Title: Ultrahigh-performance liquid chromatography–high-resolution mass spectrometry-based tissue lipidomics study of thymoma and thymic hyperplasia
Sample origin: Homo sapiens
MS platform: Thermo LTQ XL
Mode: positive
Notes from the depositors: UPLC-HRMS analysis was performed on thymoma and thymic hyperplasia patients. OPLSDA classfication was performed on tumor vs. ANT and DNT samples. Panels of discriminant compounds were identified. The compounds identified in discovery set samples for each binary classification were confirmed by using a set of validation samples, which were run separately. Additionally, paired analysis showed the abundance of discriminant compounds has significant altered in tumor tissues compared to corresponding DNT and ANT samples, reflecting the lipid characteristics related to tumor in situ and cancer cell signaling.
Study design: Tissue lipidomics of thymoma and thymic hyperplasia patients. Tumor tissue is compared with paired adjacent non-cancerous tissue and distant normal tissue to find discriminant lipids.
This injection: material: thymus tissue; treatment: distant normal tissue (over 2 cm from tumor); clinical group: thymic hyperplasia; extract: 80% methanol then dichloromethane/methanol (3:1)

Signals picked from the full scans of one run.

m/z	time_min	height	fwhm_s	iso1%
384.334	0.07	8.2e3	16	-
198.295	0.11	5.9e3	10	-
338.331	0.24	4.2e3	9	-
504.382	0.26	2.8e3	13	-
385.360	0.27	3.9e3	16	-
237.096	0.27	2.7e3	18	-
436.349	0.31	3.8e3	16	-
384.373	0.33	3.6e3	22	-
385.337	0.37	3.2e3	11	-
275.278	0.38	4.9e3	11	-
333.334	0.38	2.9e3	13	-
336.326	0.40	5.6e3	21	-
388.393	0.40	4.9e3	14	41
384.326	0.40	4.3e3	9	-
845.892	0.40	3.2e3	6	101
452.384	0.42	1.5e4	15	-
382.332	0.42	1.2e4	11	-
429.422	0.42	8.2e3	10	-
485.466	0.42	7.8e3	12	-
356.316	0.42	6.0e3	9	-
415.389	0.42	4.2e3	11	-
428.336	0.42	3.8e3	16	-
875.573	0.42	3.1e3	8	-
384.380	0.42	2.9e3	16	-
358.368	0.44	3.7e4	13	13
384.336	0.44	1.4e4	12	-
675.675	0.44	3.9e3	12	55
429.373	0.44	3.7e3	22	-
384.384	0.44	3.1e3	12	-
526.393	0.44	2.6e3	11	-
384.360	0.46	1.6e4	6	26
429.418	0.46	1.5e4	19	-
429.394	0.46	1.2e4	14	-
384.336	0.46	1.1e4	7	-
412.378	0.46	1.1e4	13	-
368.425	0.46	6.9e3	15	-
767.685	0.46	3.6e3	10	-
429.438	0.46	3.0e3	7	-
606.369	0.47	2.1e4	6	37
650.395	0.47	1.5e4	6	64
694.420	0.47	1.3e4	6	66
628.382	0.47	1.3e4	5	71
716.433	0.47	1.1e4	4	-
738.445	0.47	9.8e3	5	56
443.419	0.47	6.4e3	11	-
542.337	0.47	3.1e3	4	-
434.323	0.47	2.9e3	5	-
672.407	0.49	1.6e4	5	61
584.355	0.49	1.6e4	5	42
144.102	0.49	1.3e4	5	-
562.342	0.49	9.2e3	6	69
540.328	0.49	8.8e3	4	45
416.285	0.49	7.5e3	5	-
652.373	0.49	5.7e3	6	-
564.320	0.49	4.7e3	4	-
518.322	0.49	4.7e3	4	-
648.378	0.49	3.7e3	5	-
512.985	0.49	3.0e3	4	-
131.162	0.51	2.6e4	5	-
564.357	0.51	2.5e4	6	22
106.086	0.51	2.4e4	4	-
141.113	0.51	2.4e4	4	-
372.259	0.51	1.7e4	6	-
202.180	0.51	1.5e4	7	-
608.383	0.51	1.3e4	6	-
148.657	0.51	1.1e4	10	-
173.079	0.51	1.1e4	4	-
437.234	0.51	1.0e4	4	-
327.202	0.51	9.2e3	5	-
145.108	0.51	8.0e3	5	-
652.410	0.51	7.5e3	7	-
760.458	0.51	5.4e3	6	-
696.400	0.51	5.3e3	4	-
696.436	0.51	3.4e3	4	-
393.209	0.52	2.5e4	5	-
134.063	0.52	2.0e4	5	-
497.234	0.52	1.9e4	7	-
157.170	0.52	1.7e4	4	-
151.096	0.52	1.5e4	6	-
292.181	0.52	1.4e4	6	-
168.123	0.52	1.3e4	5	-
541.260	0.52	1.1e4	5	-
209.139	0.52	7.0e3	6	-
430.415	0.52	5.8e3	5	43
105.042	0.52	5.7e3	4	-
296.307	0.52	5.7e3	4	-
402.182	0.52	5.2e3	4	-
270.192	0.52	3.7e3	4	-
409.162	0.54	2.9e4	4	-
334.295	0.54	2.8e4	9	-
244.191	0.54	2.0e4	9	-
114.091	0.54	2.0e4	6	-
186.149	0.54	1.7e4	7	-
299.149	0.54	1.6e4	6	-
251.186	0.54	1.5e4	4	-
273.169	0.54	1.4e4	4	-
422.310	0.54	1.1e4	6	-
257.223	0.54	8.0e3	6	-
214.181	0.54	8.0e3	7	-
166.086	0.54	5.9e3	8	-
286.238	0.54	5.1e3	6	-
202.144	0.54	4.4e3	4	-
316.176	0.56	2.3e4	7	-
773.491	0.56	1.5e4	6	45
474.283	0.57	3.6e4	8	30
839.352	0.57	3.6e4	4	54
544.361	0.57	2.4e4	7	-
789.481	0.57	2.2e4	5	-
650.462	0.57	1.7e4	6	46
824.597	0.57	1.7e4	6	55
435.332	0.57	1.2e4	6	-
518.309	0.57	1.2e4	5	-
338.327	0.57	1.2e4	11	-
388.262	0.57	1.0e4	6	-
770.558	0.57	9.7e3	6	-
284.238	0.57	8.3e3	5	-
184.170	0.57	8.3e3	5	-
460.247	0.59	2.7e4	10	-
421.330	0.59	2.5e4	10	-
394.299	0.59	1.9e4	7	-
338.331	0.59	1.4e4	13	-
338.323	0.59	1.2e4	10	-
421.341	0.59	1.1e4	4	-
824.614	0.59	1.1e4	5	-
793.190	0.59	7.8e3	13	-
246.248	0.59	6.9e3	5	-
796.582	0.60	3.9e4	4	59
274.294	0.60	3.6e4	8	26
286.144	0.60	2.3e4	5	-
851.411	0.60	2.3e4	7	-
453.184	0.60	2.3e4	5	-
828.417	0.60	2.1e4	5	65
388.184	0.60	1.8e4	8	-
200.172	0.60	1.8e4	5	-
453.152	0.60	1.7e4	6	-
135.080	0.60	1.6e4	8	-
818.423	0.60	1.2e4	4	-
463.363	0.60	8.9e3	6	-
710.458	0.60	8.4e3	7	-
1172.827	0.60	8.2e3	5	-
490.374	0.60	6.2e3	7	-
275.284	0.62	3.9e4	8	-
275.270	0.62	3.6e4	4	-
693.550	0.62	3.1e4	5	-
433.227	0.62	2.9e4	7	-
108.061	0.62	2.7e4	8	-
660.445	0.62	2.5e4	4	-
200.168	0.62	2.5e4	11	-
644.461	0.62	2.1e4	5	-
135.078	0.62	1.8e4	5	-
177.128	0.62	1.5e4	9	-
422.312	0.62	1.5e4	5	-
733.518	0.62	1.4e4	8	-
115.069	0.62	1.3e4	10	-
751.509	0.62	1.1e4	5	-
302.171	0.62	1.0e4	12	-
260.259	0.62	7.9e3	7	-
393.262	0.63	3.1e4	6	-
851.395	0.63	2.8e4	7	75
818.408	0.63	2.3e4	6	53
502.278	0.63	2.2e4	10	-
455.174	0.63	2.2e4	7	-
1143.791	0.63	2.1e4	5	81
450.377	0.63	1.7e4	6	-
1024.775	0.63	1.6e4	6	102
416.207	0.63	1.5e4	10	-
433.223	0.63	1.5e4	5	-
484.251	0.63	1.4e4	10	-
503.309	0.63	1.4e4	9	-
198.219	0.63	1.1e4	11	-
200.237	0.63	1.0e4	9	-
281.139	0.63	1.0e4	7	-
198.381	0.63	9.6e3	13	-
108.312	0.63	8.8e3	8	-
200.164	0.64	2.7e4	3	-
478.381	0.64	2.3e4	13	-
273.494	0.64	2.2e4	9	-
266.285	0.64	2.2e4	9	-
605.498	0.64	2.0e4	7	-
693.561	0.64	2.0e4	4	-
446.253	0.64	1.8e4	13	-
116.053	0.64	1.8e4	8	-
415.228	0.64	1.8e4	8	-
697.955	0.64	1.4e4	6	-
265.087	0.64	1.1e4	6	-
244.228	0.64	1.1e4	5	-
807.524	0.64	7.9e3	8	-
256.253	0.64	7.0e3	8	-
274.249	0.66	3.6e4	9	-
432.216	0.66	3.1e4	11	-
274.246	0.66	3.0e4	8	-
274.244	0.66	2.8e4	8	-
274.302	0.66	2.8e4	7	-
432.190	0.66	1.9e4	8	-
305.303	0.66	1.8e4	10	-
389.229	0.66	1.7e4	4	-
274.321	0.66	1.6e4	10	-
785.503	0.66	1.6e4	9	104
186.222	0.66	1.5e4	6	-
763.499	0.66	1.5e4	8	-
